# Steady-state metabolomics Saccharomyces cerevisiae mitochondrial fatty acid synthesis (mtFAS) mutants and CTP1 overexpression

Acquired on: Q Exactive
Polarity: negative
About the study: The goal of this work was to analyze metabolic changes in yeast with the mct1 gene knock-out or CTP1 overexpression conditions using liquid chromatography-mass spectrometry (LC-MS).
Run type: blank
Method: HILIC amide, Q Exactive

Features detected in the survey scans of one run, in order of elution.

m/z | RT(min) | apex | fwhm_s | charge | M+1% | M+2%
82.041 | 2.94 | 5.9e6 | 3 | - | - | -
131.041 | 2.94 | 3.2e6 | 2 | - | - | -
108.040 | 2.94 | 2.1e6 | 2 | - | - | -
135.971 | 2.94 | 1.3e6 | 6 | - | - | -
106.045 | 2.97 | 4.3e6 | 3 | - | - | -
141.021 | 2.97 | 4.2e6 | 1 | - | - | -
118.005 | 2.97 | 2.8e6 | 1 | - | - | -
124.015 | 2.97 | 2.4e6 | 1 | - | - | -
97.005 | 2.97 | 2.4e6 | 1 | - | - | -
102.010 | 2.97 | 2.2e6 | 1 | - | - | -
114.010 | 2.97 | 1.4e6 | 1 | - | - | -
106.036 | 2.97 | 1.3e6 | 2 | - | - | -
103.018 | 2.97 | 1.2e6 | 2 | - | - | -
116.929 | 2.98 | 5.0e6 | 20 | - | - | -
254.116 | 3.00 | 1.7e6 | 1 | - | - | -
280.131 | 3.00 | 1.5e6 | 2 | - | - | -
296.126 | 3.00 | 1.5e6 | 1 | - | - | -
82.041 | 3.00 | 4.4e6 | 1 | - | - | -
106.038 | 3.00 | 3.5e6 | 4 | - | - | -
106.037 | 3.00 | 2.6e6 | 2 | - | - | -
102.010 | 3.00 | 2.1e6 | 2 | - | - | -
134.895 | 3.00 | 1.9e6 | 1 | - | - | -
103.018 | 3.00 | 1.6e6 | 1 | - | - | -
80.002 | 3.00 | 1.2e6 | 6 | - | - | -
82.030 | 3.01 | 4.0e6 | 2 | - | - | -
283.264 | 3.01 | 2.0e6 | 14 | - | - | -
82.041 | 3.04 | 4.2e6 | 1 | - | - | -
141.021 | 3.04 | 3.2e6 | 1 | - | - | -
144.020 | 3.04 | 2.5e6 | 1 | - | - | -
97.005 | 3.04 | 1.8e6 | 4 | - | - | -
103.018 | 3.04 | 1.4e6 | 2 | - | - | -
82.041 | 3.06 | 6.4e6 | 4 | - | - | -
82.030 | 3.06 | 5.9e6 | 3 | - | - | -
81.046 | 3.06 | 4.0e6 | 7 | - | - | -
176.094 | 3.06 | 1.9e6 | 5 | - | - | -
106.046 | 3.06 | 1.7e6 | 2 | - | - | -
252.100 | 3.08 | 6.1e6 | 2 | 1 | 18 | -
264.100 | 3.08 | 3.9e6 | 2 | - | - | -
141.021 | 3.08 | 3.2e6 | 2 | - | - | -
132.040 | 3.08 | 2.9e6 | 2 | - | - | -
120.061 | 3.08 | 1.9e6 | 2 | - | - | -
82.030 | 3.10 | 6.5e6 | 2 | - | - | -
107.038 | 3.10 | 5.8e6 | 1 | - | - | -
108.021 | 3.10 | 5.3e6 | 1 | - | - | -
121.028 | 3.10 | 4.4e6 | 1 | - | - | -
124.015 | 3.10 | 2.6e6 | 1 | - | - | -
173.066 | 3.10 | 2.0e6 | 2 | - | - | -
106.036 | 3.10 | 1.3e6 | 1 | - | - | -
180.032 | 3.10 | 1.5e6 | 3 | - | - | -
303.111 | 3.10 | 1.3e6 | 4 | - | - | -
168.032 | 3.10 | 1.2e6 | 2 | - | - | -
112.986 | 3.11 | 1.6e6 | 1 | - | - | -
82.041 | 3.12 | 4.3e6 | 1 | - | - | -
136.892 | 3.12 | 1.2e6 | 2 | - | - | -
134.895 | 3.12 | 4.3e6 | 2 | - | - | -
82.030 | 3.13 | 6.5e6 | 3 | - | - | -
82.041 | 3.15 | 7.3e6 | 2 | - | - | -
108.021 | 3.15 | 4.5e6 | 2 | - | - | -
117.021 | 3.15 | 4.2e6 | 2 | - | - | -
104.026 | 3.15 | 3.6e6 | 2 | - | - | -
102.010 | 3.15 | 2.6e6 | 4 | - | - | -
119.037 | 3.15 | 2.5e6 | 7 | - | - | -
97.005 | 3.15 | 2.0e6 | 2 | - | - | -
103.018 | 3.15 | 1.6e6 | 2 | - | - | -
98.036 | 3.15 | 1.2e6 | 6 | - | - | -
214.073 | 3.15 | 7.5e6 | 2 | 1 | 10 | -
143.036 | 3.15 | 7.4e6 | 1 | - | - | -
177.078 | 3.15 | 7.4e6 | 3 | - | - | -
149.047 | 3.15 | 7.4e6 | 3 | 1 | 9 | -
211.074 | 3.15 | 7.3e6 | 1 | - | - | -
202.073 | 3.15 | 7.2e6 | 3 | - | - | -
189.078 | 3.15 | 7.1e6 | 3 | 1 | 12 | -
212.094 | 3.15 | 7.1e6 | 3 | 1 | 14 | 19
182.047 | 3.15 | 7.0e6 | 2 | - | - | -
95.025 | 3.15 | 6.8e6 | 3 | - | - | -
121.041 | 3.15 | 6.8e6 | 3 | - | - | -
110.036 | 3.15 | 6.4e6 | 3 | - | - | -
170.047 | 3.15 | 6.3e6 | 1 | - | - | -
158.047 | 3.15 | 6.2e6 | 2 | - | - | -
174.078 | 3.15 | 6.0e6 | 3 | - | - | -
205.073 | 3.15 | 5.9e6 | 1 | 1 | 12 | -
115.030 | 3.15 | 5.7e6 | 3 | - | - | -
223.074 | 3.15 | 5.4e6 | 2 | - | - | -
158.036 | 3.15 | 5.4e6 | 2 | - | - | -
188.058 | 3.15 | 5.3e6 | 3 | - | - | -
141.021 | 3.15 | 5.3e6 | 2 | - | - | -
164.047 | 3.15 | 5.0e6 | 2 | - | - | -
200.058 | 3.15 | 4.9e6 | 1 | - | - | -
216.089 | 3.15 | 4.9e6 | 3 | - | - | -
134.073 | 3.15 | 4.9e6 | 7 | - | - | -
81.046 | 3.15 | 4.7e6 | 4 | - | - | -
138.067 | 3.15 | 4.5e6 | 3 | - | - | -
224.094 | 3.15 | 4.5e6 | 3 | 1 | 15 | 29
190.073 | 3.15 | 4.3e6 | 2 | - | - | -
199.074 | 3.15 | 4.1e6 | 2 | - | - | -
172.052 | 3.15 | 3.9e6 | 1 | - | - | -
199.063 | 3.15 | 3.9e6 | 2 | - | - | -
181.052 | 3.15 | 3.8e6 | 2 | - | - | -
251.105 | 3.15 | 3.7e6 | 7 | 1 | 17 | -
195.068 | 3.15 | 3.7e6 | 5 | - | - | -
222.078 | 3.15 | 3.6e6 | 3 | - | - | -
160.063 | 3.15 | 3.6e6 | 2 | - | - | -
197.083 | 3.15 | 3.5e6 | 5 | - | - | -
185.047 | 3.15 | 3.5e6 | 2 | - | - | -
249.089 | 3.15 | 3.5e6 | 2 | - | - | -
212.058 | 3.15 | 3.5e6 | 2 | - | - | -
144.044 | 3.15 | 3.4e6 | 1 | - | - | -
229.084 | 3.15 | 3.4e6 | 2 | - | - | -
123.020 | 3.15 | 3.4e6 | 3 | - | - | -
241.084 | 3.15 | 3.4e6 | 2 | - | - | -
150.031 | 3.15 | 3.3e6 | 4 | - | - | -
144.020 | 3.15 | 3.3e6 | 4 | - | - | -
201.089 | 3.15 | 3.3e6 | 2 | - | - | -
203.057 | 3.15 | 3.2e6 | 2 | - | - | -
243.100 | 3.15 | 3.2e6 | 2 | - | - | -
187.074 | 3.15 | 3.2e6 | 5 | - | - | -
99.020 | 3.15 | 3.2e6 | 3 | - | - | -
203.094 | 3.15 | 2.9e6 | 3 | - | - | -
238.085 | 3.15 | 2.9e6 | 3 | - | - | -
170.072 | 3.15 | 2.9e6 | 3 | - | - | -
197.058 | 3.15 | 2.8e6 | 1 | - | - | -
146.047 | 3.15 | 2.7e6 | 1 | - | - | -
213.078 | 3.15 | 2.7e6 | 3 | - | - | -
253.084 | 3.15 | 2.7e6 | 2 | - | - | -
165.078 | 3.15 | 2.6e6 | 9 | - | - | -
148.063 | 3.15 | 2.6e6 | 4 | - | - | -
129.034 | 3.15 | 2.6e6 | 2 | - | - | -
230.105 | 3.15 | 2.6e6 | 3 | - | - | -
176.047 | 3.15 | 2.6e6 | 2 | - | - | -
190.062 | 3.15 | 2.6e6 | 2 | - | - | -
138.031 | 3.15 | 2.5e6 | 2 | - | - | -
124.015 | 3.15 | 2.5e6 | 4 | - | - | -
164.083 | 3.15 | 2.5e6 | 3 | - | - | -
186.042 | 3.15 | 2.5e6 | 2 | - | - | -
119.049 | 3.15 | 2.4e6 | 1 | - | - | -
135.020 | 3.15 | 2.4e6 | 3 | - | - | -
162.031 | 3.15 | 2.3e6 | 3 | - | - | -
103.031 | 3.15 | 2.3e6 | 1 | - | - | -
218.105 | 3.15 | 2.3e6 | 3 | - | - | -
208.063 | 3.15 | 2.2e6 | 2 | - | - | -
239.069 | 3.15 | 2.2e6 | 2 | - | - | -
235.074 | 3.15 | 2.1e6 | 2 | - | - | -
189.042 | 3.15 | 2.1e6 | 3 | - | - | -
94.041 | 3.15 | 2.1e6 | 4 | - | - | -
77.014 | 3.15 | 2.0e6 | 3 | - | - | -
227.069 | 3.15 | 2.0e6 | 2 | - | - | -
174.042 | 3.15 | 2.0e6 | 4 | - | - | -
176.058 | 3.15 | 1.9e6 | 2 | - | - | -
167.036 | 3.15 | 1.9e6 | 2 | - | - | -
149.036 | 3.15 | 1.9e6 | 2 | - | - | -
215.105 | 3.15 | 1.9e6 | 3 | - | - | -
154.041 | 3.15 | 1.9e6 | 4 | - | - | -
93.046 | 3.15 | 1.9e6 | 3 | - | - | -
250.084 | 3.15 | 1.9e6 | 2 | - | - | -
230.068 | 3.15 | 1.8e6 | 2 | - | - | -
180.078 | 3.15 | 1.8e6 | 2 | - | - | -
156.032 | 3.15 | 1.7e6 | 3 | - | - | -
244.084 | 3.15 | 1.7e6 | 2 | - | - | -
215.069 | 3.15 | 1.7e6 | 3 | - | - | -
185.071 | 3.15 | 1.6e6 | 2 | - | - | -
136.015 | 3.15 | 1.6e6 | 4 | - | - | -
218.068 | 3.15 | 1.5e6 | 5 | - | - | -
128.026 | 3.15 | 1.5e6 | 3 | - | - | -
165.042 | 3.15 | 1.5e6 | 4 | - | - | -
219.089 | 3.15 | 1.5e6 | 2 | - | - | -
209.058 | 3.15 | 1.5e6 | 2 | - | - | -
114.020 | 3.15 | 1.3e6 | 3 | - | - | -
221.058 | 3.15 | 1.3e6 | 2 | - | - | -
95.062 | 3.15 | 1.3e6 | 4 | - | - | -
185.058 | 3.15 | 1.3e6 | 3 | - | - | -
160.088 | 3.15 | 1.2e6 | 9 | - | - | -
217.084 | 3.15 | 1.2e6 | 1 | - | - | -
255.100 | 3.16 | 4.0e6 | 2 | - | - | -
278.116 | 3.16 | 2.9e6 | 3 | - | - | -
242.105 | 3.16 | 2.5e6 | 3 | - | - | -
279.111 | 3.16 | 2.2e6 | 1 | - | - | -
282.111 | 3.16 | 2.2e6 | 2 | - | - | -
197.047 | 3.16 | 1.8e6 | 2 | - | - | -
238.073 | 3.16 | 1.8e6 | 2 | - | - | -
268.095 | 3.16 | 1.8e6 | 2 | - | - | -
263.105 | 3.16 | 1.8e6 | 5 | - | - | -
114.010 | 3.16 | 1.7e6 | 4 | - | - | -
168.032 | 3.16 | 1.6e6 | 4 | - | - | -
174.031 | 3.16 | 1.5e6 | 3 | - | - | -
231.100 | 3.16 | 1.4e6 | 2 | - | - | -
216.052 | 3.16 | 1.4e6 | 3 | - | - | -
183.042 | 3.16 | 1.4e6 | 3 | - | - | -
194.047 | 3.16 | 1.3e6 | 3 | - | - | -
169.040 | 3.16 | 1.2e6 | 4 | - | - | -
82.041 | 3.18 | 6.7e6 | 3 | - | - | -
140.026 | 3.18 | 1.4e6 | 5 | - | - | -
82.030 | 3.19 | 7.3e6 | 2 | - | - | -
147.031 | 3.19 | 6.8e6 | 2 | - | - | -
159.031 | 3.19 | 6.4e6 | 2 | - | - | -
170.047 | 3.19 | 4.8e6 | 2 | - | - | -
197.058 | 3.19 | 2.2e6 | 2 | - | - | -
179.058 | 3.19 | 2.0e6 | 2 | - | - | -
108.040 | 3.19 | 1.9e6 | 2 | - | - | -
121.056 | 3.19 | 1.9e6 | 2 | - | - | -
133.016 | 3.19 | 1.7e6 | 4 | - | - | -
199.082 | 3.19 | 1.6e6 | 2 | - | - | -
175.026 | 3.19 | 1.3e6 | 4 | - | - | -
209.058 | 3.19 | 1.3e6 | 2 | - | - | -
184.071 | 3.19 | 1.2e6 | 4 | - | - | -
185.066 | 3.19 | 1.2e6 | 4 | - | - | -
160.063 | 3.19 | 3.2e6 | 2 | - | - | -
131.041 | 3.19 | 2.8e6 | 1 | - | - | -
120.061 | 3.19 | 2.1e6 | 2 | - | - | -
198.042 | 3.19 | 1.9e6 | 4 | - | - | -
250.084 | 3.19 | 1.8e6 | 2 | - | - | -
145.060 | 3.19 | 1.7e6 | 2 | - | - | -
103.018 | 3.19 | 1.7e6 | 2 | - | - | -
143.049 | 3.19 | 1.5e6 | 4 | - | - | -
105.034 | 3.19 | 1.3e6 | 4 | - | - | -
134.895 | 3.23 | 7.4e6 | 1 | - | - | -
82.030 | 3.26 | 7.4e6 | 2 | - | - | -
253.084 | 3.26 | 2.4e6 | 2 | - | - | -
102.010 | 3.26 | 2.3e6 | 2 | - | - | -
267.100 | 3.26 | 2.1e6 | 3 | - | - | -
215.094 | 3.26 | 2.1e6 | 8 | - | - | -
197.047 | 3.26 | 1.3e6 | 4 | - | - | -
238.073 | 3.26 | 1.3e6 | 3 | - | - | -
143.036 | 3.26 | 7.4e6 | 2 | - | - | -
237.089 | 3.26 | 7.1e6 | 3 | - | - | -
115.030 | 3.26 | 7.1e6 | 4 | - | - | -
159.031 | 3.26 | 6.7e6 | 2 | - | - | -
147.031 | 3.26 | 6.6e6 | 2 | - | - | -
182.047 | 3.26 | 6.3e6 | 1 | - | - | -
214.073 | 3.26 | 6.1e6 | 6 | - | - | -
82.041 | 3.26 | 6.0e6 | 4 | - | - | -
211.074 | 3.26 | 5.3e6 | 2 | 1 | 8 | -
205.073 | 3.26 | 5.2e6 | 7 | - | - | -
170.047 | 3.26 | 5.1e6 | 1 | - | - | -
158.036 | 3.26 | 5.0e6 | 4 | - | - | -
200.058 | 3.26 | 4.8e6 | 2 | - | - | -
201.078 | 3.26 | 4.8e6 | 8 | - | - | -
108.021 | 3.26 | 4.7e6 | 3 | - | - | -
174.067 | 3.26 | 4.7e6 | 8 | - | - | -
117.021 | 3.26 | 4.6e6 | 2 | - | - | -
223.074 | 3.26 | 4.6e6 | 2 | - | - | -
228.089 | 3.26 | 4.5e6 | 4 | 1 | 16 | -
141.021 | 3.26 | 4.4e6 | 1 | - | - | -
172.052 | 3.26 | 4.1e6 | 6 | - | - | -
132.021 | 3.26 | 4.0e6 | 2 | - | - | -
181.052 | 3.26 | 3.9e6 | 6 | - | - | -
146.055 | 3.26 | 3.7e6 | 1 | - | - | -
195.068 | 3.26 | 3.6e6 | 4 | - | - | -
185.047 | 3.26 | 3.6e6 | 3 | - | - | -
117.046 | 3.26 | 3.5e6 | 6 | - | - | -
241.084 | 3.26 | 3.4e6 | 2 | - | - | -
222.078 | 3.26 | 3.3e6 | 3 | - | - | -
226.073 | 3.26 | 3.1e6 | 3 | - | - | -
144.044 | 3.26 | 3.0e6 | 3 | - | - | -
212.058 | 3.26 | 2.9e6 | 2 | - | - | -
172.071 | 3.26 | 2.9e6 | 2 | - | - | -
144.020 | 3.26 | 2.9e6 | 2 | - | - | -
176.047 | 3.26 | 2.6e6 | 2 | - | - | -
118.005 | 3.26 | 2.5e6 | 1 | - | - | -
171.031 | 3.26 | 2.5e6 | 1 | - | - | -
249.089 | 3.26 | 2.5e6 | 2 | - | - | -
197.058 | 3.26 | 2.4e6 | 1 | - | - | -
145.016 | 3.26 | 2.3e6 | 1 | - | - | -
227.069 | 3.26 | 2.2e6 | 3 | - | - | -
238.085 | 3.26 | 2.2e6 | 3 | - | - | -
208.063 | 3.26 | 2.1e6 | 2 | - | - | -
235.074 | 3.26 | 2.1e6 | 2 | - | - | -
276.100 | 3.26 | 2.1e6 | 1 | - | - | -
151.063 | 3.26 | 2.0e6 | 4 | - | - | -
187.099 | 3.26 | 1.9e6 | 8 | - | - | -
239.069 | 3.26 | 1.8e6 | 1 | - | - | -
198.042 | 3.26 | 1.8e6 | 1 | - | - | -
232.084 | 3.26 | 1.8e6 | 2 | - | - | -
174.042 | 3.26 | 1.7e6 | 3 | - | - | -
140.026 | 3.26 | 1.7e6 | 1 | - | - | -
224.058 | 3.26 | 1.6e6 | 3 | - | - | -
134.040 | 3.26 | 1.6e6 | 7 | - | - | -
122.056 | 3.26 | 1.6e6 | 4 | - | - | -
177.042 | 3.26 | 1.6e6 | 8 | - | - | -
294.111 | 3.26 | 1.6e6 | 2 | - | - | -
193.073 | 3.26 | 1.6e6 | 8 | - | - | -
136.015 | 3.26 | 1.5e6 | 3 | - | - | -
167.036 | 3.26 | 1.5e6 | 1 | - | - | -
209.058 | 3.26 | 1.5e6 | 1 | - | - | -
215.057 | 3.26 | 1.5e6 | 3 | - | - | -
188.083 | 3.26 | 1.4e6 | 3 | - | - | -
280.095 | 3.26 | 1.4e6 | 2 | - | - | -
168.032 | 3.26 | 1.4e6 | 5 | - | - | -
185.071 | 3.26 | 1.4e6 | 4 | - | - | -
305.126 | 3.26 | 1.3e6 | 2 | - | - | -
256.084 | 3.26 | 1.3e6 | 2 | - | - | -
281.115 | 3.26 | 1.3e6 | 4 | - | - | -
201.042 | 3.26 | 1.2e6 | 6 | - | - | -
291.111 | 3.26 | 1.2e6 | 2 | - | - | -
270.111 | 3.26 | 1.2e6 | 8 | - | - | -
278.116 | 3.26 | 2.6e6 | 8 | - | - | -
253.120 | 3.26 | 1.7e6 | 4 | - | - | -
279.100 | 3.26 | 1.4e6 | 2 | - | - | -
252.089 | 3.26 | 1.2e6 | 2 | - | - | -
254.080 | 3.26 | 1.2e6 | 2 | - | - | -
82.030 | 3.28 | 6.7e6 | 2 | - | - | -
127.052 | 3.28 | 1.3e6 | 9 | - | - | -
81.046 | 3.29 | 4.8e6 | 3 | - | - | -
135.057 | 3.29 | 4.7e6 | 6 | - | - | -
106.038 | 3.29 | 4.6e6 | 2 | - | - | -
178.062 | 3.29 | 2.4e6 | 17 | - | - | -
120.061 | 3.29 | 1.6e6 | 6 | - | - | -
244.084 | 3.29 | 1.7e6 | 5 | - | - | -
254.105 | 3.29 | 1.4e6 | 4 | - | - | -
82.030 | 3.30 | 7.7e6 | 1 | - | - | -
128.026 | 3.30 | 1.4e6 | 4 | - | - | -
149.055 | 3.30 | 1.4e6 | 8 | - | - | -
209.083 | 3.30 | 1.3e6 | 7 | - | - | -
82.041 | 3.30 | 5.6e6 | 1 | - | - | -
103.018 | 3.32 | 1.6e6 | 4 | - | - | -
246.099 | 3.32 | 1.3e6 | 8 | - | - | -
82.030 | 3.33 | 7.6e6 | 2 | - | - | -
120.021 | 3.33 | 7.3e6 | 2 | - | - | -
82.041 | 3.33 | 7.0e6 | 2 | - | - | -
96.057 | 3.33 | 6.9e6 | 2 | - | - | -
119.062 | 3.33 | 4.8e6 | 8 | - | - | -
81.046 | 3.33 | 4.4e6 | 2 | - | - | -
130.046 | 3.33 | 3.9e6 | 4 | - | - | -
107.038 | 3.33 | 3.7e6 | 1 | - | - | -
123.020 | 3.33 | 3.6e6 | 2 | - | - | -
104.026 | 3.33 | 3.6e6 | 7 | - | - | -
141.021 | 3.33 | 3.1e6 | 4 | - | - | -
121.028 | 3.33 | 3.0e6 | 1 | - | - | -
79.030 | 3.33 | 2.8e6 | 2 | - | - | -
129.046 | 3.33 | 2.6e6 | 8 | - | - | -
121.060 | 3.33 | 2.6e6 | 2 | - | - | -
77.014 | 3.33 | 2.5e6 | 7 | - | - | -
129.034 | 3.33 | 2.5e6 | 7 | - | - | -
138.031 | 3.33 | 2.4e6 | 2 | - | - | -
131.041 | 3.33 | 2.3e6 | 4 | - | - | -
124.015 | 3.33 | 2.1e6 | 2 | - | - | -
119.049 | 3.33 | 2.0e6 | 4 | - | - | -
103.031 | 3.33 | 2.0e6 | 2 | - | - | -
179.058 | 3.33 | 1.6e6 | 2 | - | - | -
121.056 | 3.33 | 1.5e6 | 2 | - | - | -
120.061 | 3.33 | 1.5e6 | 2 | - | - | -
135.040 | 3.33 | 1.4e6 | 2 | - | - | -
134.056 | 3.33 | 1.2e6 | 3 | - | - | -
133.016 | 3.33 | 1.9e6 | 3 | - | - | -
82.030 | 3.36 | 7.6e6 | 2 | - | - | -
108.021 | 3.36 | 4.2e6 | 2 | - | - | -
97.041 | 3.36 | 3.2e6 | 3 | - | - | -
124.015 | 3.36 | 1.9e6 | 2 | - | - | -
82.041 | 3.37 | 6.6e6 | 4 | - | - | -
121.028 | 3.37 | 3.1e6 | 2 | - | - | -
97.005 | 3.37 | 1.8e6 | 1 | - | - | -
118.005 | 3.37 | 1.8e6 | 2 | - | - | -
134.895 | 3.37 | 4.8e6 | 2 | - | - | -
141.021 | 3.37 | 2.7e6 | 2 | - | - | -
103.018 | 3.40 | 1.7e6 | 1 | - | - | -
134.895 | 3.40 | 6.6e6 | 1 | - | - | -
136.892 | 3.40 | 2.0e6 | 3 | - | - | -
283.264 | 3.40 | 1.8e6 | 5 | - | - | -
133.056 | 3.44 | 1.3e6 | 4 | - | - | -
252.100 | 3.44 | 6.6e6 | 3 | - | - | -
264.100 | 3.44 | 3.6e6 | 4 | - | - | -
249.089 | 3.44 | 3.2e6 | 2 | - | - | -
278.116 | 3.44 | 2.9e6 | 3 | - | - | -
305.126 | 3.44 | 2.5e6 | 1 | - | - | -
291.111 | 3.44 | 2.2e6 | 2 | - | - | -
257.115 | 3.44 | 2.1e6 | 5 | - | - | -
294.111 | 3.44 | 2.0e6 | 3 | - | - | -
262.084 | 3.44 | 1.8e6 | 3 | - | - | -
279.111 | 3.44 | 1.8e6 | 3 | - | - | -
226.085 | 3.44 | 1.8e6 | 4 | - | - | -
280.095 | 3.44 | 1.7e6 | 4 | - | - | -
265.120 | 3.44 | 1.6e6 | 2 | - | - | -
303.111 | 3.44 | 1.6e6 | 3 | - | - | -
293.127 | 3.44 | 1.6e6 | 3 | - | - | -
270.111 | 3.44 | 1.5e6 | 6 | - | - | -
211.063 | 3.44 | 1.5e6 | 6 | - | - | -
180.032 | 3.44 | 1.4e6 | 4 | - | - | -
296.126 | 3.44 | 1.4e6 | 2 | - | - | -
277.095 | 3.44 | 1.2e6 | 4 | - | - | -
256.095 | 3.44 | 1.2e6 | 3 | - | - | -
238.085 | 3.44 | 3.1e6 | 3 | - | - | -
226.110 | 3.44 | 2.2e6 | 4 | - | - | -
236.094 | 3.44 | 1.7e6 | 6 | - | - | -
269.115 | 3.44 | 1.7e6 | 3 | - | - | -
199.099 | 3.44 | 1.6e6 | 2 | - | - | -
290.116 | 3.44 | 1.4e6 | 3 | - | - | -
81.046 | 3.45 | 4.6e6 | 7 | - | - | -
77.014 | 3.45 | 2.3e6 | 4 | - | - | -
146.047 | 3.45 | 2.1e6 | 3 | - | - | -
122.056 | 3.45 | 2.0e6 | 3 | - | - | -
92.014 | 3.45 | 1.7e6 | 3 | - | - | -
168.032 | 3.45 | 1.4e6 | 5 | - | - | -
175.026 | 3.45 | 1.4e6 | 4 | - | - | -
238.093 | 3.45 | 1.3e6 | 3 | - | - | -
114.020 | 3.45 | 1.2e6 | 7 | - | - | -
108.021 | 3.46 | 5.5e6 | 2 | - | - | -
103.018 | 3.46 | 2.2e6 | 1 | - | - | -
133.016 | 3.46 | 2.1e6 | 2 | - | - | -
167.036 | 3.46 | 2.0e6 | 3 | - | - | -
156.032 | 3.46 | 1.9e6 | 3 | - | - | -
186.042 | 3.46 | 1.9e6 | 3 | - | - | -
